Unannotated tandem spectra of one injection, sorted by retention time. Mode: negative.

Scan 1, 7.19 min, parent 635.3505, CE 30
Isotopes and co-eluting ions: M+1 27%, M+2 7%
61.9884|100 68.6467|23 68.8108|21 72.3711|23 77.1810|24 108.2529|23 197.1306|27 499.3604|31

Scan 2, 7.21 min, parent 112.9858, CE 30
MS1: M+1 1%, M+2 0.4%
68.1341|34 68.9251|100 85.4029|38 92.4027|37 97.4414|59

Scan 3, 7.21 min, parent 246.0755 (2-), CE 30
68.4894|3 68.4925|3 68.4958|2 68.9259|2 96.9600|77 97.4395|3 246.0750|100 395.1897|15 396.1921|4

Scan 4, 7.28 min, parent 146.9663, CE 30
61.9884|100 87.9254|6 90.9336|3 102.9492|18 123.9466|4 131.8230|3

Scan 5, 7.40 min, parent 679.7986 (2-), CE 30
101.0245|10 113.0245|16 143.0351|9 161.0457|6 179.0561|5 656.7957|14 657.2970|6 752.4459|12 812.4680|12 974.5355|17 975.5391|7 1106.5623|16 1107.5643|7 1136.5715|13 1137.5760|6 1268.5936|100 1269.5962|43 1270.5980|11

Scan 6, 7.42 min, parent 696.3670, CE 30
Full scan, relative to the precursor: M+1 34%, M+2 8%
61.9884|100

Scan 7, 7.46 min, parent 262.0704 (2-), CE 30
68.8009|3 74.4245|1 96.9600|25 97.4411|1 112.8213|1 145.8922|1 153.0804|1 159.4425|1 262.0698|100 289.6703|1 427.1781|4 428.1837|2

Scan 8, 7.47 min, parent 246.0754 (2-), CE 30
56.4271|2 61.9176|1 88.1464|2 96.9600|61 232.5675|1 246.0751|100 299.4851|2 327.1135|2 395.1896|12 396.1914|3

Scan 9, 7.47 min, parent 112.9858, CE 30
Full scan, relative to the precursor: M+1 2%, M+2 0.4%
88.8173|89 97.4409|100

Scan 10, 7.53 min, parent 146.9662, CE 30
50.9461|3 61.9884|100 87.9252|5 102.9490|21

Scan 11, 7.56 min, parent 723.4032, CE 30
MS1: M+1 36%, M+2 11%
60.9218|22 61.9885|100 120.8634|20 353.0964|22 551.7647|25

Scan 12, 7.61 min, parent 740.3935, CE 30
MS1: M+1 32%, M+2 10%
61.9884|100

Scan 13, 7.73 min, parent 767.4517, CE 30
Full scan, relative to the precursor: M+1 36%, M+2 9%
61.9883|100 137.1475|21 155.0829|22 682.6821|23

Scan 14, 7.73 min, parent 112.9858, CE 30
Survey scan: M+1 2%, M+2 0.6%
51.9902|91 59.0862|78 76.2701|100

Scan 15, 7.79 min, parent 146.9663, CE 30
54.9189|2 61.9884|100 87.9254|9 90.9336|3 102.9488|19 123.9466|4 136.1747|3

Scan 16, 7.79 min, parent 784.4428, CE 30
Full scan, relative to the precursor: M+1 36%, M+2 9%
61.9884|100

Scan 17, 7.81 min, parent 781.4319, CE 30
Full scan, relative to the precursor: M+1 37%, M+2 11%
82.0096|74 340.9639|65 691.8641|79 772.6555|100

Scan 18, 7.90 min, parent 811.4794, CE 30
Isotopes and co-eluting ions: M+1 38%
61.9883|85 64.8259|22 69.2891|30 72.9604|21 75.1581|24 80.3961|26 85.2133|26 92.3214|23 97.4342|48 97.4420|100 106.7402|25 237.6070|23 255.5500|29 321.4286|27 361.3044|25

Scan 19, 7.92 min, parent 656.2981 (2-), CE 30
99.0088|3 101.0245|11 113.0246|8 131.0351|3 161.0460|6 179.0565|3 221.0674|4 552.2687|6 552.7725|3 633.2957|100 633.7973|42 634.2982|10 973.5378|4 1105.5677|18 1106.5691|6

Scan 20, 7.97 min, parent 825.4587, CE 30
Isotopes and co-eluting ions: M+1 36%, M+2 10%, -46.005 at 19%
97.4363|100 97.4433|79 166.7511|25 184.3763|29 418.4996|26 772.3466|39

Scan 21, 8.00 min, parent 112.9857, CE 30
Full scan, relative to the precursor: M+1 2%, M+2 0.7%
53.6336|66 54.2939|78 55.1275|69 91.5161|82 94.4733|100

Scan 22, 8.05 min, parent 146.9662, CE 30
61.9885|100 87.9255|9 102.9488|19 119.1119|3 123.9469|3

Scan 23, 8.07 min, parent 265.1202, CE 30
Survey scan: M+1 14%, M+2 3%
66.0351|5 94.0299|100 221.1299|4 265.1195|3

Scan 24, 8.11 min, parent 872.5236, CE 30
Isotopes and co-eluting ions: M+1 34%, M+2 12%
61.9885|100 68.0411|3 68.0452|4

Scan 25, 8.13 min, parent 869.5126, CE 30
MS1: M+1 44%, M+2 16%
68.4492|100 68.4520|25 96.1854|20 97.4393|40 109.9085|18 215.6634|21 308.0956|21

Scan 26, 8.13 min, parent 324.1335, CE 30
79.9574|1 96.9602|1 109.0294|1 121.0297|2 127.0762|3 129.0566|1 135.0454|3 156.8789|1 157.9978|1 162.0690|1 165.0559|3 249.1506|2 257.1197|1 275.1296|11 293.1400|18 309.1093|4 319.0945|1 324.1330|100

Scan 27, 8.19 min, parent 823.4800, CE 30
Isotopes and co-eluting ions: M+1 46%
59.0139|6 61.0296|3 70.0183|2 72.9931|5 75.0090|3 101.0245|7 105.0558|5 165.0509|2 772.6823|3 823.4804|100

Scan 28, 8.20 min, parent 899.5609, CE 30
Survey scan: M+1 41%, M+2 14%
270.0389|80 294.9554|90 358.8805|95 448.0991|96 657.6917|83 772.4050|100

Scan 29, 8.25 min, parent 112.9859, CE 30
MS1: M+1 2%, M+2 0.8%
68.3979|80 68.4017|100 97.4401|96 107.9316|38 108.0927|38

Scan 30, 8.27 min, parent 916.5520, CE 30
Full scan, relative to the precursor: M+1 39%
147.7982|69 316.2227|72 795.3956|100 904.7192|74

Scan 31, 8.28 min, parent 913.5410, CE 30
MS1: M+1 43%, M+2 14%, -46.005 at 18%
93.9182|85 223.0788|100 270.1710|91 321.8338|87 501.3443|88

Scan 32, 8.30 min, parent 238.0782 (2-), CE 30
53.3563|2 57.0345|5 60.4254|2 67.8834|15 76.6594|2 87.0249|2 96.9602|71 97.4386|7 119.2796|2 151.1129|3 195.1393|10 238.0780|100 270.8773|2 327.5303|2 360.9729|2 379.1965|15 380.1996|3

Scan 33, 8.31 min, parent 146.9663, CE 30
61.9885|100 67.0297|2 78.0303|3 87.9255|8 102.9489|16 109.9552|3 111.8822|3 121.1079|2

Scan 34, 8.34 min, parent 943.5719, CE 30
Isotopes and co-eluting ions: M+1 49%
66.9028|98 82.9281|75 157.1657|99 223.0957|92 226.9552|79 703.4904|100

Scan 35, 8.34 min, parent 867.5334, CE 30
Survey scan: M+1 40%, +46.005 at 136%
72.9932|13 90.8770|4 101.0246|13 105.0559|11 109.0751|4 130.0264|5 161.8225|4 563.5995|5 682.0526|5 762.0766|5 867.5311|100

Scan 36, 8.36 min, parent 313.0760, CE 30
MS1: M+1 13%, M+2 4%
120.9967|100 161.0246|3 177.0569|4 195.0118|2 209.0288|3 210.0365|10 225.0598|46 250.1581|2 250.9639|2

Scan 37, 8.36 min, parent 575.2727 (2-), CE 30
85.0296|9 99.0090|4 101.0247|13 113.0245|9 135.5973|5 157.7874|4 161.0463|4 471.2395|8 471.7382|4 552.2703|100 552.3571|5 552.7708|42 553.2692|7 575.2706|8 811.4721|7 870.9915|4 943.5239|22 944.5289|10

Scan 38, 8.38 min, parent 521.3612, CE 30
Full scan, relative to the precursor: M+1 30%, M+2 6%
57.9316|5 67.8902|4 67.8942|9 75.0514|1 131.0828|51 150.8414|2 208.1942|1 350.0847|2 370.3913|2 521.3609|100

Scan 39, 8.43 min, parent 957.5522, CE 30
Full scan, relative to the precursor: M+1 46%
78.0530|88 252.2629|100 316.3499|78 954.5281|100

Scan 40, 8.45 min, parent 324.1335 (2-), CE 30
70.6282|1 93.5007|1 124.7233|1 151.3369|1 165.1031|1 197.9225|1 208.1106|1 303.1277|1 306.1430|1 309.1100|2 324.1331|100 430.5464|1

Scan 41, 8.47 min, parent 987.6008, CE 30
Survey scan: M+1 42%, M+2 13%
73.0392|83 86.0340|85 114.7910|82 120.3493|86 127.6444|76 186.5418|79 199.6085|100 271.1407|87

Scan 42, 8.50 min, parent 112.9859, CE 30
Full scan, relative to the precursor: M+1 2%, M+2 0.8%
84.7764|23 91.0861|22 97.4364|100 97.4435|69 108.9078|24

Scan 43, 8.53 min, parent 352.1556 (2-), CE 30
59.0140|4 68.3278|13 71.0139|5 72.9930|3 75.0086|9 85.0295|5 96.9602|27 97.4415|5 100.8408|3 113.0246|5 165.1955|3 278.4333|3 337.4087|3 352.1547|100 409.2072|6 511.2729|9 529.2848|3 557.6427|3

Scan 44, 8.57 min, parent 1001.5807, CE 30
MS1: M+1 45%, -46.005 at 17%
111.0226|98 175.0335|99 222.7938|93 228.0754|97 260.8096|97 348.2694|100

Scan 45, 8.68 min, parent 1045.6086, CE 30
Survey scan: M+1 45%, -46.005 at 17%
85.2597|88 131.2724|99 132.0464|99 134.0769|100 270.7105|96

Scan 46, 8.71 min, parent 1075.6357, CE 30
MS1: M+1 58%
78.1776|73 79.8273|77 97.9189|91 136.6540|82 146.6129|72 185.5234|92 665.6215|100 986.3188|98

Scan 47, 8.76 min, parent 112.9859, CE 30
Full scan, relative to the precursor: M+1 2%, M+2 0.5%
53.4549|15 78.9437|17 82.5098|15 84.6298|17 90.2736|15 95.3764|19 97.4353|39 97.4422|100

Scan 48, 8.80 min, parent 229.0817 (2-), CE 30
58.4989|1 59.0140|7 68.2130|8 72.9932|9 73.0294|2 75.0087|5 96.9603|17 97.4390|4 127.1069|1 185.1186|4 197.5753|4 206.0797|2 229.0815|100 327.1229|2 340.1303|2 383.1552|21 384.1560|6 451.4449|2

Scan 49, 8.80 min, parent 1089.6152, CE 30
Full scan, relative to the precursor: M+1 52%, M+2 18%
105.8314|82 108.4057|70 114.3785|77 117.7001|68 155.7631|76 493.0948|90 771.9916|100 892.3281|90

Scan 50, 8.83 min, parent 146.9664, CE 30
61.9885|100 87.9254|4 102.9491|14 123.9465|5

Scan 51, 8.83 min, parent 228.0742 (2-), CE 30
59.0140|40 68.4925|31 68.4964|61 73.0296|62 89.4103|18 96.9606|45 97.4386|40 173.3591|19 197.0734|99 197.5740|24 206.0790|100 228.0747|31 326.1208|54 339.1256|48 383.1548|44 407.5836|19 412.1559|24 439.7661|18

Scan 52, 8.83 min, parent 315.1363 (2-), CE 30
120.0821|15 122.0614|35 142.8031|1 143.0714|1 146.7383|1 148.0770|28 164.0724|5 193.0749|5 235.1728|2 253.1366|2 269.1297|2 287.1397|2 297.1724|4 302.1046|1 315.1346|100 316.6368|4 354.6373|1 441.8465|2

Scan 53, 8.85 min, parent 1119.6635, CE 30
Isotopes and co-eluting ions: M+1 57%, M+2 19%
245.1124|86 367.1753|72 519.2850|64 772.1130|100

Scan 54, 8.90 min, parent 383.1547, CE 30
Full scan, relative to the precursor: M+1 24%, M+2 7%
51.9486|2 61.9886|3 96.9603|65 196.8918|2 337.1190|4 383.1547|100

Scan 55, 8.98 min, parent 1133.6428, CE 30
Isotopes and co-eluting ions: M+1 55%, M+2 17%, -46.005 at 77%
248.8727|79 289.1512|86 509.6802|85 1123.0837|100

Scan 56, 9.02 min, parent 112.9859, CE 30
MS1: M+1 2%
52.1130|86 54.1589|82 87.8399|94 93.0812|100

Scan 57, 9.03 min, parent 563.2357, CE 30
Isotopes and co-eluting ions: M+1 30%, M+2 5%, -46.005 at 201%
71.9665|78 173.1541|100 245.2710|91 306.8448|80

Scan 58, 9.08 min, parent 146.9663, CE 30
58.9592|3 61.9885|100 87.9255|7 102.9488|11

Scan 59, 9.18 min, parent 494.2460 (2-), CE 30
71.0139|5 73.0293|3 75.0088|3 78.9591|5 85.0296|8 97.4354|5 97.4419|7 101.0246|10 113.0245|8 161.0456|3 415.7914|3 471.2422|100 471.7441|37 609.1209|3 649.3932|5 781.4560|12 782.4657|6 809.5839|3

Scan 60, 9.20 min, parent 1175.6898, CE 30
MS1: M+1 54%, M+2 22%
101.0245|3 105.0559|2 639.8102|1 1175.6888|100

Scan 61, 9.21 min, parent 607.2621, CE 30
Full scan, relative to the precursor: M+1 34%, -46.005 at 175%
52.9737|95 61.9886|100 70.9948|59 75.8786|69 82.8996|62 141.0019|86 295.8223|66 301.7022|71 483.6703|72

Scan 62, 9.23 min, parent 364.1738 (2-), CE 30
59.0140|2 67.8844|2 68.2842|3 71.0139|1 72.9931|1 75.0089|15 85.0296|8 87.0088|2 96.9604|3 97.4415|2 112.0169|3 113.0250|5 364.1737|100 519.3163|4 553.2403|1 553.3214|16 554.3251|5 653.3395|3

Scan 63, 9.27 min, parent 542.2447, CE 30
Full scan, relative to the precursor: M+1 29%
74.0248|10 96.9602|79 107.0088|2 426.2670|4 444.2771|8 524.2333|5 542.2441|100

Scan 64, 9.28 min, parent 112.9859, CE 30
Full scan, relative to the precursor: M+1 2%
53.4163|98 67.5955|94 80.4541|94 104.9810|98 106.3019|100 108.2476|96

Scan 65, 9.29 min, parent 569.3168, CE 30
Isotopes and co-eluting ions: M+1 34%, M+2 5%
63.2603|5 68.2641|5 97.4356|1 97.4412|2 127.1164|1 432.7502|1 569.3165|100

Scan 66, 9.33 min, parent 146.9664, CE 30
61.9885|100 87.9254|6 90.9336|2 102.9489|14 123.9465|4

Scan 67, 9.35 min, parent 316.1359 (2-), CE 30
68.4887|1 96.9604|1 301.1115|2 301.6146|1 316.1355|100

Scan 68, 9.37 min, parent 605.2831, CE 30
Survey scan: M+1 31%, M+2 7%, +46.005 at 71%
59.0140|9 61.0296|4 61.9884|3 105.0559|3 121.0297|100 122.0331|2 605.2826|77

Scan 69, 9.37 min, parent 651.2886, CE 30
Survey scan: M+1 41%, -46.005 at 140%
61.9886|100 193.1036|50 208.8990|47 217.8393|44 221.0967|41 376.2420|49 445.3052|46 589.3026|67

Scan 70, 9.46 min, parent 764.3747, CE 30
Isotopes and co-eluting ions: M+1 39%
99.0088|8 134.9394|4 159.0306|10 203.9929|3 205.2365|4 208.1699|4 210.2578|4 224.8491|4 233.0939|27 265.0845|5 277.0846|6 279.1002|6 293.1141|17 337.1047|100 338.1082|7 462.1891|52 463.1926|6 764.3751|36

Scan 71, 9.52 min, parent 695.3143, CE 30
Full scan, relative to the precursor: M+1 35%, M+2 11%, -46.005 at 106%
169.1751|20 222.8229|21 266.2777|22 363.1341|100 611.2836|56

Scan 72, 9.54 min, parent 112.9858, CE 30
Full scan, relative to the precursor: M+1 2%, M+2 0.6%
53.1504|89 57.9381|100 105.8719|84

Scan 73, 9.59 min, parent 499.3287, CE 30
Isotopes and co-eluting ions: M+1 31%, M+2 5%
50.8954|9 310.3269|9 429.5056|10 453.3238|20 499.3308|100

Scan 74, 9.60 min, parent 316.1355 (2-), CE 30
67.8887|1 67.8929|1 79.9575|1 96.9601|1 97.4387|1 301.1113|2 316.1350|100

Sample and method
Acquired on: Thermo Scientific Q Exactive Plus
